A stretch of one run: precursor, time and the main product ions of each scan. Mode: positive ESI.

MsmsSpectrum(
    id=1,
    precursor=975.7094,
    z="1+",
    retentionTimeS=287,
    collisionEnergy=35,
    msms=[(133.0861, 0.039), (277.2176, 0.030), (293.2114, 0.058), (294.2156, 0.041), (403.1229, 0.031), (567.5919, 0.034), (645.4654, 0.031), (887.6251, 0.112), (957.7048, 0.061), (975.7112, 1.000)]
)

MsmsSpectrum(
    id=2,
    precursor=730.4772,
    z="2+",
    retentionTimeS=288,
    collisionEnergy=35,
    msms=[(147.3596, 0.014), (173.4638, 0.018), (340.2929, 0.012), (494.3929, 0.017), (495.3974, 0.014), (534.4225, 0.018), (535.4270, 0.044), (730.4764, 1.000), (1437.9603, 0.131), (1438.9623, 0.051)]
)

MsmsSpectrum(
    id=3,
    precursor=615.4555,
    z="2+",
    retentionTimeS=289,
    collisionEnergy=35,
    msms=[(173.4592, 0.130), (195.0988, 0.038), (233.0761, 0.076), (335.2191, 0.098), (383.3314, 0.185), (384.3348, 0.433), (454.3621, 0.064), (548.4757, 0.071), (617.4113, 0.296), (617.4717, 1.000)]
)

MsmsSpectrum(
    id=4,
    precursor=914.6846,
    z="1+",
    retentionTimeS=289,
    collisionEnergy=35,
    msms=[(95.0854, 0.040), (109.1011, 0.046), (125.0960, 0.038), (227.1284, 0.048), (277.2172, 0.047), (417.7361, 0.047), (509.3848, 0.064), (584.4352, 0.042), (789.4060, 0.037), (914.6746, 1.000)]
)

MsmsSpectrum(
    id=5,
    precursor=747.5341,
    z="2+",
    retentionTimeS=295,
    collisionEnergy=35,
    msms=[(133.0858, 1.000), (173.4551, 0.625), (173.4648, 0.501), (177.1121, 0.539), (199.1253, 0.214), (221.1383, 0.222), (341.3420, 0.200), (353.2173, 0.104), (747.5417, 0.349), (1168.8527, 0.146)]
)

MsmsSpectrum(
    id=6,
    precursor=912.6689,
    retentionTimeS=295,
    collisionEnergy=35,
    msms=[(258.9223, 0.081), (295.3108, 0.078), (330.2493, 0.077), (493.3514, 0.090), (587.3569, 0.086), (622.2404, 0.111), (630.0342, 0.085), (646.3904, 0.086), (661.4921, 0.082), (912.6586, 1.000)]
)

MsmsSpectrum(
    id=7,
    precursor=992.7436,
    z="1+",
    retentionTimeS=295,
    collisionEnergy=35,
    msms=[(109.1010, 0.608), (133.0861, 0.614), (139.1118, 0.449), (277.2165, 0.575), (277.9179, 0.495), (293.2112, 1.000), (360.1695, 0.483), (507.3716, 0.523), (623.8339, 0.544), (635.1013, 0.548)]
)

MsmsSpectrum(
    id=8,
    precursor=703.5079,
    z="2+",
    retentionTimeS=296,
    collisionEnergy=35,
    msms=[(133.0857, 0.624), (173.4564, 1.000), (173.4661, 0.362), (177.1120, 0.363), (221.1386, 0.211), (227.0400, 0.124), (341.3413, 0.168), (467.2254, 0.119), (828.5183, 0.138), (1242.1256, 0.131)]
)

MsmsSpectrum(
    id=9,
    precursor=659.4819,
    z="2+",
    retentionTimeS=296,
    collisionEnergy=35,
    msms=[(133.0857, 0.451), (173.4562, 1.000), (173.4656, 0.413), (177.1122, 0.351), (221.1387, 0.183), (221.6403, 0.135), (229.6507, 0.144), (558.5652, 0.132), (699.0572, 0.132), (1129.8892, 0.132)]
)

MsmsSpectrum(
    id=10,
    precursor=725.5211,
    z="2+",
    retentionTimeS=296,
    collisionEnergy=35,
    msms=[(133.0858, 0.347), (173.4589, 1.000), (177.1119, 0.207), (212.3357, 0.077), (431.4043, 0.086), (466.5380, 0.076), (658.4297, 0.086), (870.7011, 0.083), (1006.1369, 0.090), (1367.3575, 0.096)]
)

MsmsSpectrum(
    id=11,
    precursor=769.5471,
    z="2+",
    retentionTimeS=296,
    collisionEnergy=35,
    msms=[(133.0858, 0.512), (173.4579, 1.000), (177.1124, 0.234), (181.0746, 0.107), (221.1382, 0.129), (730.5605, 0.099), (1015.1321, 0.106), (1019.7607, 0.105), (1124.3588, 0.103), (1201.2484, 0.107)]
)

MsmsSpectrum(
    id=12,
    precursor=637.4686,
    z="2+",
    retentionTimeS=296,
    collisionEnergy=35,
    msms=[(117.0909, 0.200), (133.0858, 1.000), (147.3389, 0.214), (147.3493, 0.276), (147.3597, 0.500), (147.3697, 0.201), (173.4559, 0.678), (173.4653, 0.394), (177.1122, 0.383), (221.1382, 0.297)]
)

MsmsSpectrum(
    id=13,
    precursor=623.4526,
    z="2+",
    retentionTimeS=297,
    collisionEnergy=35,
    msms=[(131.0702, 0.107), (133.0857, 1.000), (173.4561, 0.776), (173.4655, 0.309), (177.1121, 0.643), (221.1383, 0.259), (313.3104, 0.156), (353.2170, 0.115), (357.3367, 0.137), (920.6799, 0.122)]
)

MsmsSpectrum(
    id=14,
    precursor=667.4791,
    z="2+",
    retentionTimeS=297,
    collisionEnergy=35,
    msms=[(133.0857, 1.000), (147.3385, 0.161), (147.3487, 0.234), (147.3578, 0.390), (147.3693, 0.179), (173.4562, 0.603), (177.1120, 0.426), (221.1383, 0.222), (632.4949, 0.225), (1202.9681, 0.162)]
)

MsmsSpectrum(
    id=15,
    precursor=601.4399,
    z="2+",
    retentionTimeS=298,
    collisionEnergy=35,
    msms=[(117.0907, 0.154), (133.0858, 1.000), (134.0893, 0.122), (173.4598, 0.580), (177.1122, 0.482), (221.1382, 0.250), (283.1747, 0.120), (465.3575, 0.304), (493.3897, 0.389), (697.4370, 0.121)]
)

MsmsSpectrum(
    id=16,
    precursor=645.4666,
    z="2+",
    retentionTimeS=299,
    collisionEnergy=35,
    msms=[(117.0909, 0.130), (133.0858, 1.000), (134.0892, 0.134), (173.4572, 0.359), (177.1120, 0.504), (178.1151, 0.128), (221.1383, 0.214), (313.3101, 0.122), (593.5140, 0.130), (873.5469, 0.097)]
)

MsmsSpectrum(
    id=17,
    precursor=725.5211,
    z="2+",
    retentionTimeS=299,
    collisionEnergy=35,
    msms=[(133.0858, 1.000), (173.4571, 0.454), (177.1121, 0.438), (199.1249, 0.123), (221.1383, 0.237), (341.3420, 0.127), (385.3672, 0.115), (717.5081, 0.105), (725.5205, 0.104), (960.5941, 0.100)]
)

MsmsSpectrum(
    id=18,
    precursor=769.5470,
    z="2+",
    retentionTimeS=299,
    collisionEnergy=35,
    msms=[(133.0858, 1.000), (173.4561, 0.887), (173.4654, 0.372), (177.1121, 0.395), (221.1386, 0.186), (309.1917, 0.147), (341.3415, 0.202), (385.3689, 0.165), (761.5356, 0.152), (769.5522, 0.286)]
)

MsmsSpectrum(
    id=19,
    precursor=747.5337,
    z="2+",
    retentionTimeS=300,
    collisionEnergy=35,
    msms=[(133.0857, 1.000), (173.4564, 0.423), (173.4656, 0.156), (177.1121, 0.427), (199.1248, 0.142), (221.1385, 0.199), (265.1646, 0.138), (341.3406, 0.146), (739.5228, 0.110), (1080.8069, 0.112)]
)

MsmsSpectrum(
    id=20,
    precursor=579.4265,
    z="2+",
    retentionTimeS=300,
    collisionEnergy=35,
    msms=[(133.0856, 1.000), (147.3529, 0.184), (147.3641, 0.148), (173.4558, 0.249), (177.1119, 0.463), (199.1248, 0.209), (221.1383, 0.312), (313.3106, 0.177), (357.3372, 0.116), (740.4612, 0.137)]
)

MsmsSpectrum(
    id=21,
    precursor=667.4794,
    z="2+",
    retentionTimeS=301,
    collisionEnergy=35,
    msms=[(133.0858, 1.000), (134.0889, 0.084), (173.4587, 0.690), (177.1120, 0.441), (199.1258, 0.120), (221.1381, 0.161), (243.1518, 0.105), (313.3099, 0.150), (353.2175, 0.081), (632.4958, 0.099)]
)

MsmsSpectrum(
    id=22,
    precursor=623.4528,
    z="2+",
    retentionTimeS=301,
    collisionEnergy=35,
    msms=[(117.0908, 0.194), (133.0857, 1.000), (173.4547, 0.375), (173.4644, 0.436), (177.1120, 0.393), (199.1253, 0.157), (221.1382, 0.201), (313.3101, 0.136), (353.2167, 0.161), (589.4811, 0.117)]
)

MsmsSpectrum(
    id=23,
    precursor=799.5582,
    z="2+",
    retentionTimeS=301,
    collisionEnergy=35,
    msms=[(133.0857, 0.508), (173.4573, 0.322), (173.4667, 0.096), (177.1119, 0.271), (184.0732, 0.515), (221.1384, 0.176), (313.3099, 0.065), (357.3368, 0.081), (711.4802, 0.059), (799.5680, 1.000)]
)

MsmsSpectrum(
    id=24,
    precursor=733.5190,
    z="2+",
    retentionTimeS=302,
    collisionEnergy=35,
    msms=[(133.0858, 1.000), (134.0890, 0.136), (173.4618, 0.685), (177.1120, 0.463), (221.1383, 0.285), (283.1751, 0.120), (313.3097, 0.188), (357.3368, 0.117), (725.5101, 0.116), (960.5986, 0.112)]
)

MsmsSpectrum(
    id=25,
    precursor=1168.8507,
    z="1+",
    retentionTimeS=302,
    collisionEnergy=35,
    msms=[(121.0036, 0.267), (133.0858, 1.000), (177.1122, 0.401), (212.9096, 0.303), (213.2127, 0.281), (230.2018, 0.323), (562.6677, 0.360), (754.8081, 0.317), (802.1570, 0.329), (920.8329, 0.373)]
)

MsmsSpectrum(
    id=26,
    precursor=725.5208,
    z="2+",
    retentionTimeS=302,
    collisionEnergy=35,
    msms=[(133.0858, 1.000), (173.4585, 0.916), (177.1120, 0.532), (199.1253, 0.180), (221.1384, 0.262), (341.3418, 0.152), (353.2184, 0.137), (717.5090, 0.172), (725.5210, 0.244), (1048.6437, 0.196)]
)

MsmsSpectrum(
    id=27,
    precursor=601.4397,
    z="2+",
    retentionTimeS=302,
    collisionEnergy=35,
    msms=[(117.0910, 0.118), (133.0858, 1.000), (134.0893, 0.130), (173.4621, 0.425), (177.1119, 0.466), (221.1382, 0.250), (479.3735, 0.086), (549.4796, 0.109), (921.6864, 0.094), (942.1923, 0.091)]
)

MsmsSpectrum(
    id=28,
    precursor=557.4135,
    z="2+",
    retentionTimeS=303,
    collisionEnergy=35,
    msms=[(133.0858, 1.000), (134.0894, 0.165), (147.3459, 0.155), (147.3560, 0.385), (147.3663, 0.264), (173.4566, 0.713), (173.4656, 0.269), (177.1120, 0.581), (221.1381, 0.222), (309.1902, 0.180)]
)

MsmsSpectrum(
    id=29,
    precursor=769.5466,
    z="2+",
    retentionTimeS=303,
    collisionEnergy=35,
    msms=[(133.0858, 1.000), (173.4616, 0.727), (177.1120, 0.425), (221.1381, 0.224), (341.3420, 0.135), (353.2170, 0.116), (385.3686, 0.127), (761.5328, 0.142), (769.5491, 0.208), (1048.6477, 0.137)]
)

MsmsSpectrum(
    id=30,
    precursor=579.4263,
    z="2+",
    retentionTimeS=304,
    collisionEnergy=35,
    msms=[(117.0908, 0.141), (133.0857, 1.000), (173.4525, 0.148), (173.4615, 0.840), (177.1120, 0.518), (199.1254, 0.156), (221.1384, 0.302), (313.3108, 0.135), (872.5371, 0.137), (964.7130, 0.130)]
)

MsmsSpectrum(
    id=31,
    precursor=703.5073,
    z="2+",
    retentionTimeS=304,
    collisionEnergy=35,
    msms=[(133.0858, 1.000), (134.0890, 0.214), (147.3558, 0.209), (173.4541, 0.154), (173.4636, 0.346), (177.1121, 0.431), (178.1151, 0.190), (221.1383, 0.275), (705.5127, 0.418), (1126.8274, 0.128)]
)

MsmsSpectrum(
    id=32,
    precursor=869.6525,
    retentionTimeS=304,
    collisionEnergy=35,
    msms=[(121.1014, 0.781), (325.9883, 0.972), (344.1146, 0.857), (346.3834, 0.808), (414.8663, 0.837), (444.8849, 0.812), (570.6278, 0.813), (585.7520, 0.795), (619.9449, 0.788), (851.5958, 1.000)]
)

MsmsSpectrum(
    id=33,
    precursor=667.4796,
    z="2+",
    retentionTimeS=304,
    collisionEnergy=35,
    msms=[(133.0858, 1.000), (173.4567, 0.786), (173.4663, 0.240), (177.1121, 0.474), (199.1255, 0.135), (221.1383, 0.233), (309.1908, 0.139), (313.3109, 0.165), (357.3362, 0.153), (1096.7891, 0.132)]
)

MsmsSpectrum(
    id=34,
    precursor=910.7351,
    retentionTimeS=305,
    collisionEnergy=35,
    msms=[(95.0855, 0.632), (109.1010, 0.726), (133.0857, 0.991), (177.1122, 0.913), (535.4351, 0.958), (545.4567, 1.000), (624.1835, 0.686), (629.4722, 0.621), (714.9919, 0.779), (790.3140, 0.739)]
)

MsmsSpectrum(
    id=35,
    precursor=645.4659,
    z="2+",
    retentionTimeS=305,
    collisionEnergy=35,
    msms=[(117.0909, 0.140), (133.0858, 1.000), (173.4559, 0.451), (173.4654, 0.209), (177.1121, 0.469), (199.1254, 0.146), (221.1384, 0.289), (283.1749, 0.128), (593.5135, 0.204), (637.4531, 0.135)]
)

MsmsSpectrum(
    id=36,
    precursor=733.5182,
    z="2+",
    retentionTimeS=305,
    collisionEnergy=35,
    msms=[(133.0857, 1.000), (134.0892, 0.192), (173.4594, 0.673), (177.1120, 0.503), (221.1383, 0.204), (313.3104, 0.181), (357.3375, 0.138), (725.5050, 0.160), (961.5941, 0.098), (1274.9004, 0.112)]
)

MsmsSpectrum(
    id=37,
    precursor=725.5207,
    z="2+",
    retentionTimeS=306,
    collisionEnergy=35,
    msms=[(133.0858, 0.530), (173.4576, 1.000), (177.1120, 0.363), (221.1387, 0.200), (247.8829, 0.107), (340.8510, 0.118), (818.1245, 0.104), (1092.1604, 0.111), (1137.8195, 0.122), (1320.2861, 0.115)]
)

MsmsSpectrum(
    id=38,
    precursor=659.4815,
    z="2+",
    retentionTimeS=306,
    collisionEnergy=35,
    msms=[(133.0857, 0.818), (155.2082, 0.092), (173.4572, 1.000), (173.4664, 0.148), (177.1118, 0.307), (221.1384, 0.179), (415.3727, 0.108), (573.9622, 0.093), (830.2280, 0.105), (893.2233, 0.100)]
)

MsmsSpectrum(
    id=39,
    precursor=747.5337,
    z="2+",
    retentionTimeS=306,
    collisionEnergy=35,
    msms=[(133.0856, 0.662), (160.6136, 0.143), (173.4540, 0.531), (173.4636, 1.000), (177.1121, 0.251), (212.3931, 0.141), (574.3937, 0.163), (579.0588, 0.175), (826.0692, 0.160), (838.7441, 0.153)]
)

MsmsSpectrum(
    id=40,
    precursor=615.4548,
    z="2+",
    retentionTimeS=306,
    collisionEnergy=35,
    msms=[(133.0857, 0.552), (168.7396, 0.116), (173.4556, 1.000), (173.4651, 0.678), (177.1119, 0.232), (205.7551, 0.124), (221.1382, 0.161), (513.4468, 0.122), (514.0717, 0.119), (901.6287, 0.137)]
)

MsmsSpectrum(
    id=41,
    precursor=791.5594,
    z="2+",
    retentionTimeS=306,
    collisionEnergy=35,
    msms=[(133.0857, 0.607), (173.4567, 1.000), (173.4658, 0.282), (177.1119, 0.203), (198.6443, 0.110), (210.9659, 0.104), (277.2174, 0.113), (1058.5043, 0.111), (1125.8219, 0.109), (1192.9860, 0.113)]
)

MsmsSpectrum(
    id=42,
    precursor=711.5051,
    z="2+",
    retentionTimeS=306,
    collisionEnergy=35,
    msms=[(133.0856, 1.000), (147.3507, 0.437), (147.3606, 0.678), (147.3708, 0.226), (173.4538, 0.326), (173.4628, 0.967), (176.6045, 0.240), (177.1119, 0.272), (221.1381, 0.253), (1049.6539, 0.235)]
)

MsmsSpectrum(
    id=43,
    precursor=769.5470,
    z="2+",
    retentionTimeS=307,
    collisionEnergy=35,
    msms=[(133.0857, 1.000), (173.4538, 0.168), (173.4634, 0.429), (177.1120, 0.434), (221.1382, 0.161), (341.3417, 0.177), (353.2172, 0.114), (574.4889, 0.102), (769.5500, 0.279), (1004.6211, 0.115)]
)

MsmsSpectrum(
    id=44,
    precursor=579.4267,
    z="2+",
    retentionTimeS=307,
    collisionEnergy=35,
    msms=[(117.0909, 0.105), (133.0857, 1.000), (173.4590, 0.609), (177.1120, 0.442), (199.1252, 0.238), (221.1380, 0.129), (313.3101, 0.139), (357.3360, 0.089), (696.4356, 0.110), (964.7097, 0.078)]
)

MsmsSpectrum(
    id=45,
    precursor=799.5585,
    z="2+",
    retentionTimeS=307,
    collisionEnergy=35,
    msms=[(133.0856, 0.320), (173.4587, 0.304), (177.1119, 0.205), (184.0731, 0.169), (221.1380, 0.075), (313.3096, 0.066), (508.3725, 0.057), (543.3273, 0.065), (711.4797, 0.145), (799.5676, 1.000)]
)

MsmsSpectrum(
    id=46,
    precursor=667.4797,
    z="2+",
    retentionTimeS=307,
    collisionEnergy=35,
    msms=[(133.0858, 1.000), (173.4569, 0.370), (177.1120, 0.546), (199.1252, 0.150), (221.1384, 0.298), (309.1907, 0.094), (313.3102, 0.095), (357.3367, 0.159), (659.4669, 0.155), (1052.7650, 0.111)]
)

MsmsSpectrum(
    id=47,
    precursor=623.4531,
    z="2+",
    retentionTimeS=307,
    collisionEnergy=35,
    msms=[(117.0909, 0.144), (133.0858, 1.000), (173.4599, 0.594), (177.1120, 0.428), (199.1251, 0.108), (221.1381, 0.317), (309.1912, 0.114), (313.3095, 0.134), (353.2175, 0.116), (589.4826, 0.370)]
)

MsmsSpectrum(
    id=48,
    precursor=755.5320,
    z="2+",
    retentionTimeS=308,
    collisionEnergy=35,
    msms=[(133.0857, 1.000), (173.4598, 0.891), (177.1120, 0.547), (213.1122, 0.324), (383.3312, 0.394), (441.3219, 0.280), (465.3208, 0.520), (469.3524, 0.271), (547.4719, 0.396), (703.5503, 0.448)]
)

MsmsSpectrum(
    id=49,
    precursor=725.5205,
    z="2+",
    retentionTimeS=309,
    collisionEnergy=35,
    msms=[(133.0857, 1.000), (173.4551, 0.740), (173.4648, 0.598), (177.1119, 0.499), (199.1259, 0.189), (221.1381, 0.200), (265.1641, 0.214), (341.3416, 0.185), (385.3669, 0.177), (725.5231, 0.209)]
)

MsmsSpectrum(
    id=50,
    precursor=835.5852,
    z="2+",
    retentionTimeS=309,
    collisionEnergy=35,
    msms=[(147.3540, 0.611), (147.3634, 0.309), (147.3739, 0.324), (173.4538, 0.368), (173.4629, 1.000), (177.1122, 0.397), (537.3433, 0.425), (563.3578, 0.403), (589.4843, 0.321), (801.5909, 0.331)]
)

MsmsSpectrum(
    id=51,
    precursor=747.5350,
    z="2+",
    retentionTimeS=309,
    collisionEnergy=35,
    msms=[(133.0857, 1.000), (173.4571, 0.419), (177.1120, 0.503), (221.1384, 0.240), (265.1649, 0.090), (283.1747, 0.113), (341.3420, 0.136), (385.3668, 0.089), (739.0192, 0.134), (739.5193, 0.098)]
)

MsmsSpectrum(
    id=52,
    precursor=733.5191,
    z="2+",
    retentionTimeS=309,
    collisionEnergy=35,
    msms=[(133.0858, 1.000), (134.0890, 0.135), (147.3607, 0.212), (173.4544, 0.177), (173.4640, 0.265), (177.1120, 0.558), (178.1155, 0.120), (221.1386, 0.209), (283.1746, 0.128), (313.3101, 0.120)]
)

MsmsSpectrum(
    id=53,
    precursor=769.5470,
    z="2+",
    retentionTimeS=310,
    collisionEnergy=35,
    msms=[(133.0857, 1.000), (173.4596, 0.475), (177.1120, 0.567), (199.1249, 0.143), (221.1383, 0.276), (265.1643, 0.123), (341.3414, 0.163), (385.3690, 0.158), (761.0344, 0.202), (769.5494, 0.247)]
)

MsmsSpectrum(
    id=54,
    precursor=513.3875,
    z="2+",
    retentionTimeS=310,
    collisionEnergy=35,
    msms=[(133.0858, 1.000), (173.4563, 0.244), (177.1120, 0.513), (199.1252, 0.098), (221.1384, 0.232), (327.2015, 0.324), (328.2052, 0.346), (384.2363, 0.177), (496.3940, 0.185), (547.3352, 0.093)]
)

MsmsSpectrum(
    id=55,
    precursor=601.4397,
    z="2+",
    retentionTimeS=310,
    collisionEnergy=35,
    msms=[(117.0908, 0.151), (133.0858, 1.000), (134.0891, 0.233), (173.4582, 0.844), (177.1121, 0.566), (199.1254, 0.225), (221.1385, 0.248), (283.1752, 0.134), (313.3096, 0.144), (549.4769, 0.159)]
)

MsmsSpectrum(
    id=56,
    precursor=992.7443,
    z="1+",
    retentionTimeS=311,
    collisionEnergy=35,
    msms=[(109.1010, 1.000), (117.0700, 0.588), (121.1010, 0.703), (133.0859, 0.783), (293.2108, 0.924), (307.9776, 0.599), (407.2182, 0.625), (516.5861, 0.633), (768.0143, 0.633), (772.2481, 0.655)]
)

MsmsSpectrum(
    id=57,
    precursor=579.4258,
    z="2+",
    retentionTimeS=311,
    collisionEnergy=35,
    msms=[(133.0857, 1.000), (173.4541, 0.388), (173.4637, 0.652), (177.1120, 0.509), (221.1381, 0.293), (313.3096, 0.141), (357.3355, 0.136), (450.2733, 0.106), (784.4858, 0.123), (964.7133, 0.141)]
)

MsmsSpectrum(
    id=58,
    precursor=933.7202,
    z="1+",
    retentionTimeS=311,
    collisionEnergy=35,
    msms=[(95.0027, 0.483), (95.0853, 0.999), (103.0239, 0.520), (116.9968, 0.708), (133.0862, 1.000), (149.9177, 0.737)]
)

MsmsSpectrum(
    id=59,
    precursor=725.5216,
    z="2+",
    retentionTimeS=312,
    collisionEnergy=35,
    msms=[(133.0857, 1.000), (173.4602, 0.393), (177.1119, 0.585), (199.1252, 0.140), (221.1382, 0.315), (341.3415, 0.143), (353.2162, 0.124), (385.3681, 0.125), (717.0064, 0.132), (725.5191, 0.202)]
)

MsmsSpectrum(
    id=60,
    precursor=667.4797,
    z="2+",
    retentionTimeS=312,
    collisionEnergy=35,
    msms=[(133.0857, 1.000), (173.4604, 0.355), (177.1120, 0.482), (199.1251, 0.095), (221.1383, 0.285), (313.3099, 0.182), (357.3364, 0.099), (659.4672, 0.122), (916.5655, 0.103), (1052.7629, 0.116)]
)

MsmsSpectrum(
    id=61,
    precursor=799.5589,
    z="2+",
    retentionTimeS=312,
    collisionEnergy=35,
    msms=[(133.0856, 0.247), (173.4574, 0.160), (177.1119, 0.141), (184.0730, 0.210), (221.1383, 0.075), (357.3362, 0.050), (543.3295, 0.073), (711.4799, 0.167), (712.4838, 0.043), (799.5672, 1.000)]
)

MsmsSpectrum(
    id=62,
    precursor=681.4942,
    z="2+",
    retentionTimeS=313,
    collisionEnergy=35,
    msms=[(133.0857, 1.000), (173.4545, 0.509), (173.4640, 0.735), (177.1120, 0.500), (199.1254, 0.181), (221.1387, 0.243), (341.3407, 0.170), (353.2182, 0.148), (385.3696, 0.132), (828.5173, 0.193)]
)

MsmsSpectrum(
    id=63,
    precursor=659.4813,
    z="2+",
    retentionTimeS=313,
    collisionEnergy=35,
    msms=[(133.0858, 0.544), (173.4539, 0.352), (173.4631, 1.000), (177.1119, 0.324), (221.1383, 0.185), (313.4534, 0.134), (394.1191, 0.129), (423.7025, 0.137), (1044.6273, 0.142), (1155.6979, 0.139)]
)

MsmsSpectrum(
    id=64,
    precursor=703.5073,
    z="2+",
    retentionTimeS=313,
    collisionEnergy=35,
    msms=[(133.0857, 0.727), (173.4569, 1.000), (173.4660, 0.196), (177.1121, 0.327), (221.1381, 0.296), (243.6655, 0.165), (341.3421, 0.186), (347.5418, 0.119), (416.2226, 0.134), (1289.1272, 0.139)]
)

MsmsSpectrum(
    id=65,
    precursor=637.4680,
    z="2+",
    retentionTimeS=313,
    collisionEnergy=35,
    msms=[(133.0858, 0.395), (173.4588, 1.000), (177.1128, 0.068), (212.8574, 0.066), (294.6537, 0.072), (430.3795, 0.086), (441.7621, 0.081), (533.3788, 0.084), (581.1233, 0.092), (898.9563, 0.091)]
)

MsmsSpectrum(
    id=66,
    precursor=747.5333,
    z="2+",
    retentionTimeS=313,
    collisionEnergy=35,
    msms=[(133.0858, 0.622), (147.3324, 0.219), (147.3413, 0.210), (147.3523, 0.276), (147.3623, 0.428), (147.3712, 0.200), (147.3817, 0.242), (173.4621, 1.000), (177.1118, 0.222), (1033.8523, 0.200)]
)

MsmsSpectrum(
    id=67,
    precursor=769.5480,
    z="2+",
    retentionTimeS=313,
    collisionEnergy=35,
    msms=[(133.0857, 1.000), (173.4572, 0.809), (177.1121, 0.660), (199.1249, 0.116), (221.1384, 0.245), (341.3419, 0.135), (353.2177, 0.118), (385.3692, 0.180), (769.5485, 0.420), (1136.6942, 0.114)]
)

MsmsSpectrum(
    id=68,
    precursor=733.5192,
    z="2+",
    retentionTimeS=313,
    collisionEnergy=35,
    msms=[(133.0858, 1.000), (147.3629, 0.151), (173.4554, 0.208), (173.4650, 0.147), (177.1120, 0.446), (184.0733, 0.245), (199.1252, 0.118), (221.1381, 0.224), (251.6648, 0.110), (313.3107, 0.113)]
)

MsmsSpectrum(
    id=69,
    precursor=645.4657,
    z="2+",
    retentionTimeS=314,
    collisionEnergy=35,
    msms=[(117.0909, 0.117), (133.0857, 1.000), (173.4556, 0.348), (173.4651, 0.230), (177.1121, 0.486), (178.1153, 0.099), (199.1250, 0.098), (221.1383, 0.241), (313.3101, 0.122), (637.4535, 0.135)]
)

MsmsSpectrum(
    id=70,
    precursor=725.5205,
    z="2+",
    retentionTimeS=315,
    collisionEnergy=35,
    msms=[(131.0700, 0.144), (133.0857, 1.000), (173.4534, 0.235), (173.4629, 0.720), (175.0968, 0.107), (177.1120, 0.259), (221.1382, 0.209), (265.1641, 0.130), (1037.7584, 0.104), (1257.9081, 0.121)]
)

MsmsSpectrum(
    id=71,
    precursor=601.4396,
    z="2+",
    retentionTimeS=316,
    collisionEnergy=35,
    msms=[(291.1930, 0.034), (603.4594, 1.000)]
)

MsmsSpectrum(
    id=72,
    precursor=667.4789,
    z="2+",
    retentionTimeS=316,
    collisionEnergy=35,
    msms=[(133.0858, 1.000), (173.4588, 0.738), (177.1121, 0.628), (207.6384, 0.101), (221.1383, 0.253), (309.1901, 0.108), (357.3371, 0.137), (784.4915, 0.105), (815.9719, 0.101), (1097.7987, 0.143)]
)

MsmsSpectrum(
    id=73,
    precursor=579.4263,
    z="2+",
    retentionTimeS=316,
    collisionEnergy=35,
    msms=[(133.0857, 0.748), (173.4580, 1.000), (177.1120, 0.522), (199.1253, 0.165), (221.1384, 0.252), (265.1645, 0.107), (283.1743, 0.110), (696.4385, 0.100), (740.4673, 0.134), (767.4655, 0.139)]
)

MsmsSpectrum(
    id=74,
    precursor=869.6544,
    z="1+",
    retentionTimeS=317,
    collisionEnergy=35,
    msms=[(95.0853, 0.843), (121.1008, 0.687), (149.1331, 0.651), (207.0057, 0.661), (235.7544, 0.650), (501.5861, 0.727), (574.4937, 0.751), (655.4904, 0.792), (666.4198, 0.700), (851.5973, 1.000)]
)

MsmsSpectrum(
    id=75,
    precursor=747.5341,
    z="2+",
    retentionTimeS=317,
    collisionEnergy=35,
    msms=[(133.0857, 1.000), (134.0889, 0.099), (173.4564, 0.337), (173.4669, 0.130), (177.1120, 0.409), (199.1251, 0.096), (221.1382, 0.244), (341.3419, 0.166), (357.2492, 0.197), (357.7506, 0.089)]
)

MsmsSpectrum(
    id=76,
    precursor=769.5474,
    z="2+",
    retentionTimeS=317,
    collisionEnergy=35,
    msms=[(133.0857, 1.000), (173.4586, 0.477), (177.1120, 0.500), (221.1382, 0.183), (341.3414, 0.146), (385.3683, 0.131), (479.3367, 0.148), (483.3685, 0.160), (769.5498, 0.323), (1004.6153, 0.132)]
)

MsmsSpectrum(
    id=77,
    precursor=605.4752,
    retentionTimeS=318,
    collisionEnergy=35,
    msms=[(89.0597, 0.009), (149.8358, 0.008), (171.0029, 0.008), (194.9942, 0.007), (276.1135, 0.009), (313.2738, 0.008), (349.2358, 0.017), (406.0459, 0.008), (587.4678, 0.011), (605.4745, 1.000)]
)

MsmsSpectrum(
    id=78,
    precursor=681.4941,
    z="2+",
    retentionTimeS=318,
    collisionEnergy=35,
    msms=[(133.0857, 0.611), (173.4613, 1.000), (177.1121, 0.405), (199.1248, 0.119), (221.1380, 0.281), (341.3414, 0.130), (385.3702, 0.121), (681.4949, 0.130), (740.4620, 0.149), (1080.8038, 0.129)]
)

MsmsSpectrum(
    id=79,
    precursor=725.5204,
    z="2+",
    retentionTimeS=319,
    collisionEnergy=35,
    msms=[(133.0857, 0.819), (173.4550, 1.000), (173.4646, 0.941), (177.1119, 0.402), (353.5850, 0.184), (445.7111, 0.180), (465.1825, 0.184), (492.5230, 0.201), (636.4977, 0.181), (807.1078, 0.173)]
)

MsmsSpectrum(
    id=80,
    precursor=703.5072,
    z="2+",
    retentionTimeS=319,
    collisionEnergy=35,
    msms=[(133.0858, 0.824), (173.4569, 1.000), (173.4659, 0.272), (177.1119, 0.222), (184.0731, 0.122), (221.1385, 0.117), (239.9926, 0.121), (651.2183, 0.121), (665.1045, 0.133), (1317.9255, 0.135)]
)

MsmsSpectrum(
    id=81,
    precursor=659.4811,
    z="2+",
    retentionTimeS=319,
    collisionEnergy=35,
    msms=[(133.0856, 0.532), (147.3485, 0.210), (147.3579, 0.497), (147.3671, 0.203), (173.4593, 1.000), (177.1120, 0.297), (221.1386, 0.282), (628.3745, 0.169), (682.7606, 0.180), (890.1899, 0.214)]
)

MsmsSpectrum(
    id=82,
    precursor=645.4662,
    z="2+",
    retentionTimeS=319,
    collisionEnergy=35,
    msms=[(117.0909, 0.200), (133.0858, 1.000), (173.4577, 0.503), (177.1121, 0.520), (178.1153, 0.161), (221.1384, 0.216), (313.2737, 0.273), (355.2844, 0.153), (593.5134, 0.260), (611.5253, 0.192)]
)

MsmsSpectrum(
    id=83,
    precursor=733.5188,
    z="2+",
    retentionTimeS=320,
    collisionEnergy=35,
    msms=[(133.0858, 1.000), (134.0890, 0.149), (173.4577, 0.961), (177.1120, 0.352), (184.0732, 0.529), (199.1251, 0.158), (221.1385, 0.300), (314.3127, 0.150), (725.5063, 0.170), (1097.7935, 0.135)]
)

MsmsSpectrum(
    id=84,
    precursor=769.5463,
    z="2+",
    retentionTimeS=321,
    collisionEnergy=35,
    msms=[(133.0858, 0.566), (173.4597, 1.000), (177.1120, 0.307), (221.1380, 0.129), (341.3415, 0.118), (385.3692, 0.114), (479.3365, 0.172), (717.5710, 0.112), (769.5537, 0.125), (1301.9258, 0.117)]
)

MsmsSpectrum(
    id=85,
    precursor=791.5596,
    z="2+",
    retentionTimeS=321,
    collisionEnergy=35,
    msms=[(133.0857, 0.969), (173.4544, 0.626), (173.4639, 1.000), (177.1119, 0.508), (221.1382, 0.179), (341.3421, 0.274), (525.0187, 0.148), (774.5635, 0.259), (905.9157, 0.143), (1257.7030, 0.148)]
)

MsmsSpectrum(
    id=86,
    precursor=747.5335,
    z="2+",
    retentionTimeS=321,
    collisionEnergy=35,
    msms=[(133.0857, 0.924), (173.4526, 0.219), (173.4621, 1.000), (177.1122, 0.405), (212.5747, 0.118), (221.1382, 0.122), (381.0020, 0.129), (482.3416, 0.118), (533.0875, 0.116), (916.5747, 0.129)]
)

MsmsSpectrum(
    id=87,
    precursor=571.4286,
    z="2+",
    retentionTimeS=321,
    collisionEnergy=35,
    msms=[(133.0857, 0.934), (173.4614, 1.000), (177.1120, 0.391), (199.1250, 0.144), (221.1384, 0.107), (554.4339, 0.127), (635.3851, 0.132), (842.8527, 0.110), (860.6628, 0.130), (1134.3580, 0.107)]
)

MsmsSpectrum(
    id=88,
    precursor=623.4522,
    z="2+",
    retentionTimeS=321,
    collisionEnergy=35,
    msms=[(133.0857, 0.567), (147.3489, 0.219), (147.3587, 0.509), (173.4539, 0.334), (173.4630, 0.850), (177.1118, 0.263), (221.1385, 0.210), (311.2586, 0.405), (589.4824, 1.000), (781.9954, 0.198)]
)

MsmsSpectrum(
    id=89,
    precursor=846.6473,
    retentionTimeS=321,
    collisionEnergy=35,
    msms=[(184.0734, 1.000), (283.2613, 0.409), (293.2107, 0.982), (305.7865, 0.399), (507.3700, 0.641), (521.3537, 0.568), (547.3612, 0.900), (556.8549, 0.513), (613.4830, 0.515), (628.9669, 0.460)]
)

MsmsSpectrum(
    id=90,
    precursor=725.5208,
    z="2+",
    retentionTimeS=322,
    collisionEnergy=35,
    msms=[(133.0857, 1.000), (173.4592, 0.478), (177.1120, 0.446), (199.1250, 0.111), (221.1380, 0.266), (341.3415, 0.108), (385.3690, 0.098), (725.5231, 0.156), (960.6025, 0.091), (1080.7943, 0.083)]
)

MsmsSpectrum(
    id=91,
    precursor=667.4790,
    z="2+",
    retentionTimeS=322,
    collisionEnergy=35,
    msms=[(133.0857, 1.000), (173.4549, 0.428), (173.4646, 0.395), (177.1119, 0.492), (221.1381, 0.390), (313.3092, 0.164), (335.2573, 0.134), (339.2896, 0.179), (533.4188, 0.381), (617.5128, 0.178)]
)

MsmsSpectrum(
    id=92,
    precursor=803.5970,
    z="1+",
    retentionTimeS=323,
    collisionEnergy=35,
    msms=[(124.9998, 0.031), (184.0734, 0.466), (412.7656, 0.029), (499.7035, 0.023), (509.1765, 0.025), (547.3603, 0.047), (606.4634, 0.023), (631.4890, 0.037), (755.1406, 0.027), (803.5995, 1.000)]
)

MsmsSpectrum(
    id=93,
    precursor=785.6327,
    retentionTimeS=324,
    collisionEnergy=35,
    msms=[(89.0596, 0.704), (198.9681, 0.714), (293.8145, 0.530), (313.2732, 0.568), (338.1190, 0.574), (444.2188, 1.000), (514.0560, 0.586), (586.0364, 0.556), (625.5938, 0.596), (716.5876, 0.774)]
)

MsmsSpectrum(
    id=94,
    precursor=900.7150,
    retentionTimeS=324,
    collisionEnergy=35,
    msms=[(121.1011, 0.586), (139.1116, 0.682), (148.0687, 0.619), (167.1765, 0.638), (173.2236, 0.672), (299.9057, 0.752), (437.8499, 0.827), (650.3295, 1.000)]
)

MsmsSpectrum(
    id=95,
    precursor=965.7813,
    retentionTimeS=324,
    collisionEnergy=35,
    msms=[(133.0859, 1.000), (177.1122, 0.931), (296.1374, 0.507), (433.9115, 0.568), (590.4831, 0.537), (616.4992, 0.786), (653.4778, 0.606), (669.4694, 0.732), (683.4474, 0.689), (930.2371, 0.509)]
)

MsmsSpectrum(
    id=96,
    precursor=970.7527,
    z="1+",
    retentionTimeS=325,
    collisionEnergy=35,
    msms=[(105.0697, 0.262), (109.1010, 0.397), (127.9509, 0.290), (134.9521, 0.247), (169.2182, 0.309), (242.9389, 0.350), (255.2910, 0.348), (970.7516, 1.000)]
)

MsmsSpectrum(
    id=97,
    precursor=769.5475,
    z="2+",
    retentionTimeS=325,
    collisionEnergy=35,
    msms=[(133.0857, 1.000), (173.4586, 0.246), (177.1120, 0.613), (199.1252, 0.135), (221.1384, 0.241), (227.1275, 0.237), (341.3414, 0.162), (385.3680, 0.150), (455.3368, 0.163), (769.5486, 0.274)]
)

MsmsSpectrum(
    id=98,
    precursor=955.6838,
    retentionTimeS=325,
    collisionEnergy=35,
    msms=[(109.1010, 0.029), (293.2087, 0.023), (302.8727, 0.026), (320.2061, 0.027), (340.1092, 0.027), (699.4435, 0.042), (703.4720, 0.031), (867.5912, 0.053), (937.6643, 0.033), (955.6828, 1.000)]
)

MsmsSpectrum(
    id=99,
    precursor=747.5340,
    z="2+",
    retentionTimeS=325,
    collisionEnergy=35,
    msms=[(133.0857, 1.000), (147.3534, 0.208), (147.3641, 0.147), (173.4619, 0.470), (177.1119, 0.457), (199.1252, 0.185), (221.1385, 0.309), (243.1511, 0.129), (341.3419, 0.272), (739.5181, 0.128)]
)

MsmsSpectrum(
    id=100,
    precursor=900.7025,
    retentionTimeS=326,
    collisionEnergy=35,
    msms=[(144.1047, 0.610), (216.8229, 0.774), (220.8472, 0.732), (239.1544, 0.787), (398.9355, 0.771), (459.5339, 1.000), (481.2351, 0.818), (553.2583, 0.746), (707.8990, 0.750), (845.5610, 0.836)]
)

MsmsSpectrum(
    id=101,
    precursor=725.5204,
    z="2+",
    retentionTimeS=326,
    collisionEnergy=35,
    msms=[(133.0857, 0.520), (173.4609, 1.000), (177.1123, 0.292), (221.1384, 0.117), (298.2460, 0.077), (310.9171, 0.076), (341.3434, 0.083), (562.7610, 0.082), (816.0595, 0.081), (1256.4596, 0.078)]
)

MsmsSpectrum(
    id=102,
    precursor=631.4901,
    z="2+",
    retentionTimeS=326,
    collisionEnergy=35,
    msms=[(147.3588, 0.010), (173.4581, 0.018), (319.2243, 0.011), (375.2514, 0.012), (631.4902, 1.000)]
)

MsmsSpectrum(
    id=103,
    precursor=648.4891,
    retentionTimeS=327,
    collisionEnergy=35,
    msms=[(89.0597, 0.215), (133.0859, 0.129), (146.0459, 0.098), (477.5266, 0.101), (491.5287, 0.095), (526.8287, 0.112), (560.3988, 0.276), (580.4185, 0.096), (630.4739, 0.162), (648.4879, 1.000)]
)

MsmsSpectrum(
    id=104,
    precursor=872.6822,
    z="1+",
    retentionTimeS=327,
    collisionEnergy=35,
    msms=[(189.1288, 0.555), (227.1268, 0.539), (420.9314, 0.530), (467.3736, 1.000), (521.3456, 0.650), (539.3953, 0.848), (575.5083, 0.707), (589.4821, 0.859), (637.9722, 0.750), (854.6310, 0.590)]
)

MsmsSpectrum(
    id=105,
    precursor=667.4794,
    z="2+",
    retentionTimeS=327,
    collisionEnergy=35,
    msms=[(133.0858, 1.000), (173.4547, 0.284), (173.4645, 0.317), (177.1120, 0.417), (199.1254, 0.137), (221.1383, 0.230), (339.2898, 0.432), (533.4203, 0.567), (599.5026, 0.168), (617.5111, 0.169)]
)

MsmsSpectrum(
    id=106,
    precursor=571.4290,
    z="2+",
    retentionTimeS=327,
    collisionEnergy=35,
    msms=[(133.0858, 1.000), (173.4595, 0.741), (177.1121, 0.517), (199.1251, 0.100), (221.1384, 0.378), (265.1648, 0.104), (554.4339, 0.193), (591.3597, 0.097), (652.4098, 0.137), (904.6875, 0.127)]
)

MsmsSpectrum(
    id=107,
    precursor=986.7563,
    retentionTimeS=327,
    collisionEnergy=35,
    msms=[(112.9856, 0.450), (131.0849, 0.537), (145.9822, 0.451), (467.7693, 0.602), (645.4733, 1.000), (844.5285, 0.624), (905.6830, 0.566), (908.7355, 0.664), (916.3322, 0.624), (972.8806, 0.604)]
)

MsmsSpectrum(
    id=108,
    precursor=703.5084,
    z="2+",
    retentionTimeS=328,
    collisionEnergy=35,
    msms=[(133.0858, 0.615), (147.3593, 0.083), (173.4630, 0.133), (177.1121, 0.333), (184.0734, 1.000), (185.0768, 0.250), (186.0778, 0.144), (221.1386, 0.170), (341.3430, 0.107), (694.9973, 0.082)]
)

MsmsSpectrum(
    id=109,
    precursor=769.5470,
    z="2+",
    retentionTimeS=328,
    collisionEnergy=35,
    msms=[(133.0857, 1.000), (173.4556, 0.392), (177.1120, 0.618), (227.1277, 0.674), (455.3371, 0.961), (479.3366, 0.500), (483.3684, 0.522), (507.3682, 0.688), (547.4721, 0.812), (717.5654, 0.712)]
)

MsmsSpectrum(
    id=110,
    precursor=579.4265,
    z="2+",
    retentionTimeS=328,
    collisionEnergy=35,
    msms=[(117.0907, 0.126), (133.0857, 1.000), (173.4625, 0.443), (177.1120, 0.415), (199.1252, 0.176), (221.1381, 0.243), (243.1514, 0.093), (313.3098, 0.117), (357.3362, 0.099), (652.4077, 0.117)]
)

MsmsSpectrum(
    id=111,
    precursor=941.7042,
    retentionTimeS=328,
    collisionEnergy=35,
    msms=[(301.2607, 0.023), (335.2193, 0.027), (572.8273, 0.024), (629.4766, 0.039), (645.4716, 0.036), (687.4827, 0.046), (712.9080, 0.024), (811.5650, 0.022), (827.9847, 0.022), (941.7043, 1.000)]
)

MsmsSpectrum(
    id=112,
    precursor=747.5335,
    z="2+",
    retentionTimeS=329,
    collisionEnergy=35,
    msms=[(133.0857, 0.975), (173.4620, 1.000), (177.1120, 0.413), (221.1382, 0.156), (251.6649, 0.102), (265.1655, 0.099), (341.3419, 0.132), (355.7925, 0.134), (385.3685, 0.109), (1257.9025, 0.101)]
)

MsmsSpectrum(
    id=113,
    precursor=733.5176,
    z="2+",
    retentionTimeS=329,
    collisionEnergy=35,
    msms=[(133.0857, 1.000), (173.4616, 0.913), (177.1121, 0.500), (313.3102, 0.131), (322.7720, 0.114), (357.3376, 0.150), (722.2930, 0.113), (725.5074, 0.160), (855.7315, 0.115), (872.5289, 0.121)]
)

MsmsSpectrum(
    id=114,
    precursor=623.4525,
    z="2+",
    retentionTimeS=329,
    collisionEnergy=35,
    msms=[(117.0908, 0.165), (133.0857, 0.893), (173.4564, 1.000), (173.4656, 0.375), (177.1118, 0.392), (199.1255, 0.141), (339.2917, 0.147), (589.4831, 0.575), (958.9185, 0.152), (1082.6217, 0.167)]
)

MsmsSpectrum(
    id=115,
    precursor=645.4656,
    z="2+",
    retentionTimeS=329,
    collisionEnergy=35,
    msms=[(133.0858, 0.435), (173.4586, 1.000), (177.1121, 0.152), (200.3260, 0.107), (298.3110, 0.102), (413.0657, 0.102), (744.5187, 0.110), (954.5511, 0.116), (1009.6372, 0.143), (1081.3459, 0.122)]
)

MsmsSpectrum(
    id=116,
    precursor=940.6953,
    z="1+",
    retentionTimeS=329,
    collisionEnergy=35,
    msms=[(95.0852, 0.025), (139.1119, 0.025), (212.1071, 0.024), (274.2560, 0.026), (277.7710, 0.029), (293.9245, 0.028), (302.1542, 0.025), (317.3067, 0.025), (686.4666, 0.040), (940.6923, 1.000)]
)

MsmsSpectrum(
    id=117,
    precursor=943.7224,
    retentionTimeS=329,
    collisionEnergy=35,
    msms=[(109.1010, 0.024), (195.9838, 0.037), (274.1642, 0.033), (353.2299, 0.041), (645.4724, 0.050), (689.5001, 0.044), (823.5515, 0.037), (827.6016, 0.076), (943.7161, 1.000)]
)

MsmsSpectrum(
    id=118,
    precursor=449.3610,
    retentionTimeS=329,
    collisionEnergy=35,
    msms=[(89.0595, 0.747), (115.9313, 0.213), (133.0859, 0.618), (159.1142, 0.219), (210.2476, 0.219), (250.8260, 0.217), (356.0759, 0.204), (401.6955, 0.231), (431.3843, 0.328), (449.3608, 1.000)]
)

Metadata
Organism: Homo sapiens
Mass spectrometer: Obitrap ID-X Tribrid
Decomposition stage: Fresh
Material: tibial bone
Clinical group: deceased body donor
Method: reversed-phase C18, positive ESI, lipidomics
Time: 2-10 days (fresh, pre-placement)
Dataset: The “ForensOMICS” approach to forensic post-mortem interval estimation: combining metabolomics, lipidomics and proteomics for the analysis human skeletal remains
